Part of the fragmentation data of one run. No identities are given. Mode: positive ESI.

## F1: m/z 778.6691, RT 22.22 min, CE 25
[257.8607, 87];[261.1146, 74];[281.8700, 76];[382.4393, 64]
[384.1223, 77];[396.1810, 89];[435.3477, 66];[479.5731, 71]
[503.4291, 86];[681.4684, 84];[693.1000, 86];[718.4199, 100]

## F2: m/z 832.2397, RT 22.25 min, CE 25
[239.0938, 59];[268.7181, 36];[299.0598, 87];[301.9034, 39]
[302.2228, 36];[307.0228, 48];[346.2945, 35];[355.0687, 100]
[415.1205, 70];[426.3685, 38];[468.5465, 43];[629.2721, 42]
[816.6390, 40];[820.8533, 43]

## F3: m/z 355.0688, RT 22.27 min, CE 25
[133.1033, 14];[152.0275, 7];[173.9599, 9];[238.2595, 7]
[286.9522, 7];[336.1664, 6];[339.0196, 6];[345.0653, 19]
[355.0694, 100]

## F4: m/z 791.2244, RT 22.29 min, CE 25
[121.0278, 82];[154.1579, 9];[205.1608, 8];[213.0540, 44]
[305.1410, 8];[377.2140, 10];[484.9873, 10];[525.4863, 9]
[533.5308, 9];[594.8427, 9];[629.7988, 11];[789.2087, 20]
[791.2260, 100]

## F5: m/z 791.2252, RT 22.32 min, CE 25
[121.0277, 85];[161.8058, 10];[196.7729, 11];[199.9559, 9]
[213.0537, 40];[443.7310, 9];[537.5393, 10];[657.4775, 10]
[695.3394, 10];[789.2057, 28];[789.6111, 22];[791.2277, 100]

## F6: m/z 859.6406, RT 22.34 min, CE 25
[121.1292, 10];[178.1217, 9];[254.7367, 10];[282.7460, 12]
[425.0851, 10];[532.3793, 11];[533.8268, 11];[799.4677, 9]
[859.6359, 100]

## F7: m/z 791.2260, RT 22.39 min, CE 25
[121.0277, 79];[145.9294, 8];[173.1069, 9];[183.9040, 7]
[213.0539, 55];[244.0686, 10];[306.9523, 10];[388.4476, 10]
[409.1108, 10];[488.1393, 11];[529.2876, 10];[654.1180, 10]
[713.8269, 10];[748.0300, 11];[789.2103, 27];[789.6160, 46]
[791.2235, 100]

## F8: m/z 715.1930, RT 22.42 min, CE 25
[120.8435, 12];[121.0280, 100];[148.8516, 14];[252.7243, 15]
[286.6951, 13];[409.4646, 12];[442.4953, 13];[442.5387, 14]
[446.4371, 13];[461.1985, 13];[534.8343, 13];[544.1083, 14]
[697.1826, 98]

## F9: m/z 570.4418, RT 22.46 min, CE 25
[148.1283, 5];[217.1842, 5];[293.1725, 4];[364.2766, 13]
[385.1516, 4];[488.3611, 4];[492.0809, 4];[548.8212, 4]
[570.4428, 100]

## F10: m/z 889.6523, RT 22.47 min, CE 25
[146.9338, 5];[161.1206, 5];[182.0956, 5];[209.7621, 6]
[233.1245, 5];[235.8232, 6];[242.9307, 5];[247.2959, 5]
[272.8683, 5];[287.7194, 6];[442.1138, 5];[553.4133, 5]
[816.7514, 5];[856.9429, 6];[889.6514, 100]

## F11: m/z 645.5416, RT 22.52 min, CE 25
[114.1461, 1];[154.8565, 1];[186.2238, 1];[342.6830, 1]
[516.3378, 1];[565.9263, 1];[645.5408, 100]

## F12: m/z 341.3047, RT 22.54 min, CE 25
[138.1684, 2];[143.9968, 1];[152.8768, 2];[180.7908, 2]
[229.0891, 2];[299.0594, 5];[303.9201, 2];[341.3047, 100]

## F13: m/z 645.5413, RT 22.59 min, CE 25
[137.0601, 1];[197.9485, 1];[209.0085, 1];[265.0605, 1]
[310.0556, 1];[318.0926, 1];[353.8462, 1];[361.2650, 1]
[501.6884, 1];[645.5409, 100]

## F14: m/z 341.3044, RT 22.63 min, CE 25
[130.9890, 1];[146.0166, 1];[160.0202, 1];[266.2572, 1]
[299.0618, 3];[299.3438, 1];[333.1813, 1];[341.3047, 100]

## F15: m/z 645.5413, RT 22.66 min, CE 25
[111.0926, 1];[111.8469, 1];[117.0900, 1];[135.1097, 1]
[195.1468, 1];[221.9606, 1];[392.9229, 1];[478.4738, 1]
[645.5408, 100]

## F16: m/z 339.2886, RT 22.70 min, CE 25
[116.9969, 2];[121.1008, 2];[289.8164, 2];[291.7050, 2]
[301.1907, 2];[302.9684, 2];[339.2886, 100]

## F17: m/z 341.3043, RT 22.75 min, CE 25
[100.8541, 3];[107.0090, 3];[109.1019, 3];[146.8972, 3]
[209.8315, 2];[226.8766, 3];[273.1108, 3];[292.6961, 3]
[299.0606, 9];[302.3402, 3];[341.3045, 100]

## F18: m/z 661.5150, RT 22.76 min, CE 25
[103.9833, 9];[111.0466, 9];[112.9733, 7];[114.8783, 8]
[120.0886, 10];[235.1190, 11];[272.6960, 10];[518.4292, 11]
[542.3876, 9];[558.0419, 10];[648.1694, 10];[659.4927, 27]
[661.5160, 100]

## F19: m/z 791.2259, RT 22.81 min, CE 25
[105.9460, 10];[121.0278, 67];[208.1512, 9];[213.0536, 47]
[273.2069, 7];[697.1909, 20];[789.2019, 28];[789.6251, 11]
[791.2231, 100]

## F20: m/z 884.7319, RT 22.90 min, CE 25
[121.0277, 100];[163.0855, 22];[213.0532, 99];[244.3005, 26]
[264.0988, 29];[313.1561, 33];[336.8685, 27];[490.0872, 27]
[599.9982, 32];[697.1901, 40];[731.8607, 24];[861.2993, 26]

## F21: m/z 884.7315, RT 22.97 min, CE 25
[121.0279, 100];[213.0542, 63];[254.2145, 20];[279.9283, 19]
[397.3799, 25];[404.4694, 18];[489.4698, 19];[682.7637, 19]
[805.7200, 20];[807.9763, 24];[823.8186, 18]

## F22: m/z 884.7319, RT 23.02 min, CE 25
[121.0278, 100];[134.0005, 21];[175.9567, 17];[188.0024, 19]
[213.0543, 68];[280.1043, 21];[351.0880, 19];[410.5056, 22]
[509.8538, 20];[573.2665, 20];[625.4983, 24];[697.1802, 26]

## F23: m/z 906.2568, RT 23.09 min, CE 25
[116.8552, 6];[215.8146, 5];[239.0954, 10];[269.2873, 6]
[299.0607, 8];[317.2007, 6];[338.2309, 5];[355.0682, 12]
[359.0249, 8];[361.0592, 5];[405.6550, 5];[415.1268, 10]
[419.0819, 6];[429.0830, 22];[447.8284, 6];[468.9506, 6]
[477.7953, 5];[634.0809, 6];[735.6157, 5];[904.6960, 100]
[906.2537, 6]

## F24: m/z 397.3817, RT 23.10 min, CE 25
[147.1172, 10];[203.1782, 8];[216.9505, 8];[386.4634, 9]
[397.3817, 100]

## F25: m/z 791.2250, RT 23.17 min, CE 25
[120.0228, 9];[121.0278, 86];[126.8610, 10];[163.8667, 10]
[167.1904, 10];[200.9603, 10];[208.8794, 8];[213.0535, 48]
[290.7813, 11];[381.1417, 9];[474.1106, 9];[603.9808, 9]
[604.6419, 10];[643.7786, 9];[711.5731, 9];[726.2457, 11]
[789.2051, 33];[791.2224, 100]

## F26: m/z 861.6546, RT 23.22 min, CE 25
[104.0769, 3];[110.8743, 3];[122.8554, 3];[126.1043, 3]
[136.1799, 3];[170.2208, 3];[214.7824, 4];[447.4286, 4]
[470.1133, 3];[572.1606, 3];[654.8186, 4];[670.8113, 3]
[861.6537, 100]

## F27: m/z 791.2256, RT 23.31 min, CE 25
[118.9893, 10];[121.0278, 73];[175.9727, 9];[206.8420, 9]
[206.8540, 9];[213.0529, 50];[264.2484, 9];[315.0160, 10]
[345.8659, 10];[369.8221, 10];[484.3517, 12];[533.5478, 10]
[542.9427, 13];[740.6446, 12];[789.2073, 37];[791.2242, 100]

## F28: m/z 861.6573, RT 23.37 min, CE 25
[338.9775, 2];[384.2237, 2];[505.3935, 2];[541.3823, 3]
[740.2080, 3];[787.4403, 2];[795.7191, 2];[813.9996, 2]
[861.6553, 100]

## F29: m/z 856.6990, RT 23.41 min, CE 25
[109.9827, 16];[136.0692, 15];[136.8331, 17];[217.0798, 16]
[243.1064, 16];[264.0708, 20];[331.7653, 16];[397.3800, 22]
[501.6112, 13];[527.6007, 17];[538.7043, 17];[578.1564, 14]
[647.4706, 100];[648.4756, 18];[793.9169, 14]

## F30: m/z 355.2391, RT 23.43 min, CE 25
[159.0203, 72];[189.8151, 15];[215.0828, 100];[221.8499, 14]
[271.1448, 47];[275.1398, 88];[313.1917, 35];[319.7332, 12]
[331.2030, 87];[355.2367, 36]

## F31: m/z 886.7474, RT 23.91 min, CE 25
[121.0275, 54];[145.8127, 32];[149.9250, 50];[197.0472, 34]
[213.0522, 74];[236.1931, 35];[344.3926, 35];[384.9256, 36]
[390.0915, 41];[397.3791, 100];[404.0856, 31];[445.8299, 36]
[470.3464, 66];[540.1299, 34];[566.5546, 36];[603.5474, 40]
[647.4725, 69];[720.2679, 38];[723.7703, 34];[862.7652, 45]
[884.2514, 54]

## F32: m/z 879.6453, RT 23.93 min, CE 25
[222.2406, 9];[234.8022, 10];[317.9397, 12];[704.0361, 11]
[879.6419, 100]

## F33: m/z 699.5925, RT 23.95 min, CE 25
[105.0000, 25];[121.0279, 73];[125.1320, 11];[130.9481, 7]
[147.0472, 32];[165.0574, 23];[175.1548, 9];[429.3019, 45]
[457.2237, 7];[522.9080, 8];[690.0729, 7];[697.1788, 26]
[699.5923, 100]

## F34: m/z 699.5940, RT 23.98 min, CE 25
[105.0000, 40];[121.0278, 45];[147.0471, 12];[165.0578, 11]
[184.0497, 5];[259.9652, 6];[277.8173, 7];[281.1006, 7]
[357.2820, 15];[422.7792, 5];[429.3024, 31];[477.7688, 6]
[509.9277, 5];[697.1821, 21];[699.5946, 100]

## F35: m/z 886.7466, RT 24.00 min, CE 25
[118.9623, 25];[121.0276, 57];[127.0795, 26];[153.0838, 29]
[168.0636, 33];[213.0548, 39];[250.9190, 24];[288.2796, 32]
[309.3643, 27];[355.9864, 31];[395.1160, 30];[397.3822, 45]
[431.1820, 29];[470.3453, 49];[481.5587, 26];[647.4655, 28]
[698.1747, 35];[731.6768, 26];[788.7261, 28];[832.4640, 26]
[884.2681, 100]

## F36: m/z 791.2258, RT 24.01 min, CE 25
[121.0277, 93];[157.8339, 8];[177.2084, 8];[181.0675, 7]
[213.0542, 52];[216.2514, 8];[230.2928, 10];[304.7321, 9]
[371.7482, 7];[399.8849, 8];[487.8861, 9];[493.5719, 8]
[627.0122, 9];[789.2143, 29];[791.2219, 100]

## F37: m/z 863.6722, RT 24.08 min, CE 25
[125.8280, 3];[164.0593, 3];[172.8821, 3];[240.2213, 3]
[250.8056, 3];[327.3205, 3];[380.8269, 4];[530.7639, 2]
[548.1404, 3];[684.0034, 3];[863.6686, 100]

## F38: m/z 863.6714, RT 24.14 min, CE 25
[123.1061, 3];[219.9348, 3];[304.3688, 3];[334.9151, 3]
[623.1294, 3];[730.8203, 3];[863.6696, 100]

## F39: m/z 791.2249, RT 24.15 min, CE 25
[117.9587, 8];[121.0277, 94];[213.0538, 53];[295.8457, 9]
[406.4258, 9];[469.2299, 7];[495.8321, 8];[664.0697, 8]
[697.1874, 26];[734.9740, 9];[783.9824, 10];[789.2097, 27]
[791.2247, 100]

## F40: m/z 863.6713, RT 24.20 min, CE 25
[100.9141, 1];[142.9365, 1];[170.8262, 1];[368.0513, 1]
[389.2305, 1];[473.6613, 2];[544.7297, 1];[553.6552, 1]
[830.8559, 1];[863.6691, 100]

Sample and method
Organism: Hevea brasiliensis
Acquired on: Thermo LTQ XL
Study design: Latex lipidomes of six Hevea species and varieties were compared to find lipid differences that may underlie latex properties. H. brasiliensis was compared with related Hevea species, using three biological replicates per sample.
Method: positive mode, reversed phase C18
Material: latex
Strain: RRIM 600
Run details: chromatography: Reversed phase; CERI L-column3 C18 Metal-Free column (100 x 2mm, 2µm); sample source: Latex
Data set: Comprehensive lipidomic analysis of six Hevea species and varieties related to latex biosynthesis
